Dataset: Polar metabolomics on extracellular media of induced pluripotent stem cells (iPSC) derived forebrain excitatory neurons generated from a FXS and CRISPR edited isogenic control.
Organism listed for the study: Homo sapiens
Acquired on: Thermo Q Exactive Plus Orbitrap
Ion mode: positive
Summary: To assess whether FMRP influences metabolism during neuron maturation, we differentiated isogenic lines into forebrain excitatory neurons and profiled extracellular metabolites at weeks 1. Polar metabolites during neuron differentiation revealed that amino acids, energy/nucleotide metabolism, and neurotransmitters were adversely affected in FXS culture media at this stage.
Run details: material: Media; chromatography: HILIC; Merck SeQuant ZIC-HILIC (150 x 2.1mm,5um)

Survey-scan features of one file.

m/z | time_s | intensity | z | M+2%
139.018 | 442 | 5.0e5 | - | -
83.061 | 442 | 2.9e5 | - | -
162.126 | 442 | 1.5e5 | - | -
188.035 | 442 | 1.4e5 | - | -
122.097 | 442 | 1.3e5 | - | -
186.124 | 442 | 1.2e5 | - | -
85.077 | 442 | 1.1e5 | - | -
179.154 | 442 | 1.1e5 | - | -
171.070 | 442 | 9.5e4 | - | -
126.103 | 442 | 7.1e4 | - | -
234.185 | 442 | 6.9e4 | - | -
175.108 | 442 | 5.7e4 | - | -
416.373 | 442 | 5.2e4 | - | -
180.044 | 442 | 4.4e4 | - | -
149.027 | 443 | 1.6e5 | - | -
326.090 | 443 | 6.3e4 | - | -
383.217 | 445 | 8.2e4 | - | -
139.050 | 445 | 7.6e4 | - | -
292.035 | 445 | 6.9e4 | - | -
150.103 | 445 | 6.2e4 | - | -
254.175 | 445 | 3.7e4 | - | -
428.275 | 446 | 9.1e4 | - | -
284.197 | 446 | 8.4e4 | - | -
128.082 | 446 | 8.1e4 | - | -
252.144 | 446 | 8.1e4 | - | -
213.160 | 446 | 7.0e4 | - | -
154.123 | 446 | 5.3e4 | - | -
147.113 | 448 | 4.3e5 | - | -
111.092 | 448 | 3.6e5 | - | -
199.083 | 448 | 2.4e5 | - | -
116.107 | 448 | 2.1e5 | - | -
195.121 | 448 | 1.6e5 | - | -
118.082 | 448 | 1.3e5 | - | -
87.092 | 448 | 1.2e5 | - | -
149.082 | 448 | 6.3e4 | - | -
165.139 | 448 | 4.7e4 | - | -
139.098 | 448 | 4.3e4 | - | -
198.124 | 448 | 4.2e4 | - | -
98.072 | 449 | 5.0e5 | - | -
111.056 | 449 | 4.8e5 | - | -
73.077 | 449 | 4.2e5 | - | -
113.071 | 449 | 2.9e5 | - | -
118.083 | 449 | 1.2e5 | - | -
137.065 | 449 | 1.2e5 | - | -
198.080 | 449 | 1.1e5 | - | -
137.082 | 449 | 9.8e4 | - | -
330.129 | 449 | 8.6e4 | - | -
237.196 | 449 | 8.2e4 | - | -
150.078 | 449 | 7.9e4 | - | -
96.064 | 449 | 5.7e4 | - | -
183.113 | 449 | 3.5e4 | - | -
156.138 | 449 | 2.7e4 | - | -
118.091 | 451 | 1.4e5 | - | -
161.096 | 451 | 1.1e5 | - | -
203.102 | 451 | 6.8e4 | - | -
212.081 | 451 | 6.4e4 | - | -
278.123 | 451 | 5.3e4 | - | -
133.101 | 451 | 3.7e4 | - | -
181.061 | 452 | 3.7e5 | - | -
319.093 | 452 | 2.2e5 | - | -
316.100 | 452 | 1.6e5 | - | -
424.130 | 452 | 1.4e5 | - | -
172.060 | 452 | 1.2e5 | - | -
365.207 | 452 | 8.9e4 | - | -
341.075 | 452 | 8.4e4 | - | -
338.082 | 452 | 7.8e4 | - | -
277.089 | 452 | 6.0e4 | - | -
484.140 | 452 | 5.3e4 | - | -
170.065 | 452 | 4.7e4 | - | -
254.150 | 452 | 3.7e4 | - | -
124.087 | 453 | 3.8e5 | - | -
144.102 | 453 | 2.9e5 | - | -
169.074 | 453 | 1.3e5 | - | -
241.102 | 453 | 9.9e4 | - | -
182.033 | 453 | 6.6e4 | - | -
418.122 | 453 | 6.0e4 | - | -
388.342 | 453 | 5.6e4 | - | -
163.133 | 453 | 5.3e4 | - | -
114.055 | 455 | 4.9e5 | 1 | -
248.113 | 455 | 3.6e5 | - | -
258.097 | 455 | 2.2e5 | - | -
129.074 | 455 | 8.9e4 | - | -
158.118 | 455 | 7.9e4 | - | -
73.529 | 455 | 5.2e4 | - | -
156.102 | 455 | 5.2e4 | - | -
197.092 | 455 | 5.1e4 | - | -
167.081 | 455 | 3.9e4 | - | -
192.102 | 455 | 3.8e4 | - | -
189.123 | 456 | 5.5e5 | - | -
230.102 | 456 | 2.0e5 | - | -
344.145 | 456 | 1.2e5 | - | -
120.056 | 456 | 1.2e5 | - | -
141.006 | 456 | 8.1e4 | - | -
199.087 | 456 | 5.9e4 | - | -
236.128 | 456 | 3.8e4 | - | -
156.984 | 458 | 2.9e5 | - | -
198.011 | 458 | 2.4e5 | - | -
80.948 | 458 | 1.7e5 | - | -
196.097 | 458 | 1.4e5 | - | -
176.055 | 458 | 9.3e4 | - | -
242.113 | 458 | 8.6e4 | - | -
380.191 | 458 | 8.4e4 | - | -
212.109 | 458 | 7.4e4 | - | -
186.149 | 458 | 6.9e4 | - | -
402.136 | 458 | 6.7e4 | - | -
128.107 | 458 | 6.7e4 | - | -
194.066 | 458 | 6.7e4 | - | -
169.097 | 458 | 5.7e4 | - | -
217.082 | 458 | 5.3e4 | - | -
118.093 | 458 | 5.1e4 | - | -
180.087 | 459 | 3.9e5 | - | -
326.134 | 459 | 1.9e5 | - | -
446.053 | 459 | 1.3e5 | - | -
499.057 | 459 | 1.0e5 | - | -
313.176 | 459 | 9.4e4 | - | -
179.040 | 459 | 7.5e4 | - | -
448.051 | 459 | 7.2e4 | - | -
90.055 | 459 | 6.1e4 | - | -
709.072 | 459 | 5.6e4 | - | -
243.097 | 459 | 5.0e4 | - | -
178.086 | 459 | 4.9e4 | - | -
308.124 | 459 | 4.1e4 | - | -
102.055 | 461 | 4.7e5 | - | -
715.063 | 461 | 1.3e5 | - | -
177.043 | 461 | 9.9e4 | - | -
165.076 | 461 | 9.6e4 | - | -
129.055 | 461 | 8.9e4 | - | -
497.059 | 461 | 8.9e4 | - | -
158.045 | 461 | 8.8e4 | - | -
336.053 | 461 | 8.1e4 | - | -
240.086 | 461 | 8.0e4 | - | -
147.065 | 461 | 8.0e4 | - | -
82.945 | 461 | 7.7e4 | - | -
127.050 | 461 | 7.0e4 | - | -
717.060 | 461 | 7.0e4 | - | -
214.942 | 461 | 5.3e4 | - | -
393.050 | 461 | 4.7e4 | - | -
133.032 | 461 | 4.3e4 | - | -
232.082 | 461 | 4.1e4 | - | -
158.154 | 462 | 2.1e5 | - | -
713.066 | 462 | 1.8e5 | - | -
338.050 | 462 | 1.6e5 | - | -
711.070 | 462 | 1.6e5 | - | -
308.134 | 462 | 1.4e5 | - | -
444.057 | 462 | 1.3e5 | - | -
340.047 | 462 | 1.1e5 | - | -
183.086 | 462 | 1.0e5 | - | -
200.007 | 462 | 9.6e4 | - | -
501.053 | 462 | 8.3e4 | - | -
285.047 | 462 | 6.7e4 | - | -
145.050 | 462 | 6.6e4 | - | -
115.958 | 462 | 6.1e4 | - | -
287.044 | 462 | 6.0e4 | - | -
200.165 | 462 | 5.3e4 | - | -
192.087 | 462 | 4.8e4 | - | -
109.101 | 462 | 4.4e4 | - | -
101.108 | 463 | 2.3e5 | - | -
282.131 | 463 | 1.8e5 | - | -
158.981 | 463 | 1.2e5 | - | -
207.107 | 463 | 1.1e5 | - | -
97.029 | 463 | 1.0e5 | - | -
157.134 | 463 | 9.6e4 | - | -
268.104 | 463 | 7.5e4 | - | -
137.046 | 463 | 7.2e4 | - | -
386.092 | 463 | 7.0e4 | - | -
218.102 | 463 | 6.9e4 | - | -
115.050 | 463 | 5.3e4 | - | -
184.133 | 463 | 4.8e4 | - | -
174.080 | 463 | 3.9e4 | - | -
184.030 | 463 | 3.9e4 | - | -
227.102 | 463 | 3.5e4 | - | -
85.029 | 465 | 1.7e5 | - | -
70.529 | 465 | 1.1e5 | - | -
252.107 | 465 | 1.1e5 | - | -
112.051 | 465 | 7.1e4 | - | -
83.050 | 465 | 5.9e4 | - | -
216.087 | 465 | 4.9e4 | - | -
284.134 | 466 | 2.5e5 | - | -
134.081 | 466 | 9.4e4 | - | -
100.040 | 466 | 6.4e4 | - | -
127.039 | 466 | 6.0e4 | - | -
200.092 | 466 | 5.9e4 | - | -
169.076 | 466 | 5.8e4 | - | -
123.092 | 466 | 5.5e4 | - | -
236.113 | 466 | 5.5e4 | - | -
175.144 | 466 | 5.2e4 | - | -
187.144 | 466 | 4.6e4 | - | -
152.057 | 466 | 4.3e4 | - | -
214.107 | 466 | 4.2e4 | - | -
156.981 | 466 | 3.6e4 | - | -
326.082 | 468 | 4.4e5 | 1 | -
213.094 | 468 | 1.5e5 | - | -
607.195 | 468 | 1.2e5 | - | -
119.086 | 468 | 1.1e5 | - | -
317.134 | 468 | 9.3e4 | - | -
112.040 | 468 | 5.2e4 | - | -
320.074 | 469 | 5.2e5 | - | -
515.188 | 469 | 4.3e5 | 1 | -
347.094 | 469 | 2.8e5 | - | -
100.076 | 469 | 2.7e5 | - | -
